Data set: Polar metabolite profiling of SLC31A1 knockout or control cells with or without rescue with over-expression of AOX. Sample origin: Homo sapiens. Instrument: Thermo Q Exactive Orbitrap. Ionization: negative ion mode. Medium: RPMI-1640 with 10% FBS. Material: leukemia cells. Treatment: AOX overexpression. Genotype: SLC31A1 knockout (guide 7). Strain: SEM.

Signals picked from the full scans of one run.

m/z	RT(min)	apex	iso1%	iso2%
370.036	3.14	1.9e5	-	-
127.968	3.14	1.8e5	-	-
145.051	3.14	1.6e5	-	-
425.005	3.14	1.4e5	-	-
649.990	3.14	7.9e4	-	-
854.889	3.16	1.3e6	43	36
294.961	3.16	1.3e6	15	-
340.954	3.16	1.0e6	14	-
187.961	3.16	5.1e5	-	-
322.981	3.16	3.5e5	-	-
157.962	3.16	2.4e5	-	-
821.580	3.16	2.2e5	-	-
374.246	3.16	1.6e5	-	-
185.029	3.16	1.4e5	-	-
224.005	3.16	1.1e5	-	-
223.981	3.16	1.1e5	-	-
229.036	3.16	8.8e4	-	-
347.035	3.18	1.6e5	-	-
430.931	3.19	9.4e5	-	-
156.966	3.19	7.6e5	-	-
80.965	3.19	6.6e5	-	-
367.971	3.19	5.6e5	-	-
153.989	3.19	4.3e5	-	-
87.045	3.19	3.0e5	-	-
184.955	3.19	2.8e5	-	-
88.004	3.19	2.6e5	-	-
113.960	3.19	2.0e5	-	-
325.020	3.19	1.8e5	-	-
227.202	3.19	1.8e5	-	-
144.959	3.19	1.7e5	-	-
341.100	3.19	1.4e5	-	-
456.972	3.19	1.1e5	-	-
299.041	3.21	1.9e5	-	-
139.989	3.21	7.5e5	-	-
155.963	3.21	5.4e5	-	-
844.898	3.21	2.7e5	-	-
180.996	3.21	2.7e5	-	-
427.168	3.21	2.2e5	-	-
153.040	3.21	1.8e5	-	-
108.975	3.21	1.8e5	-	-
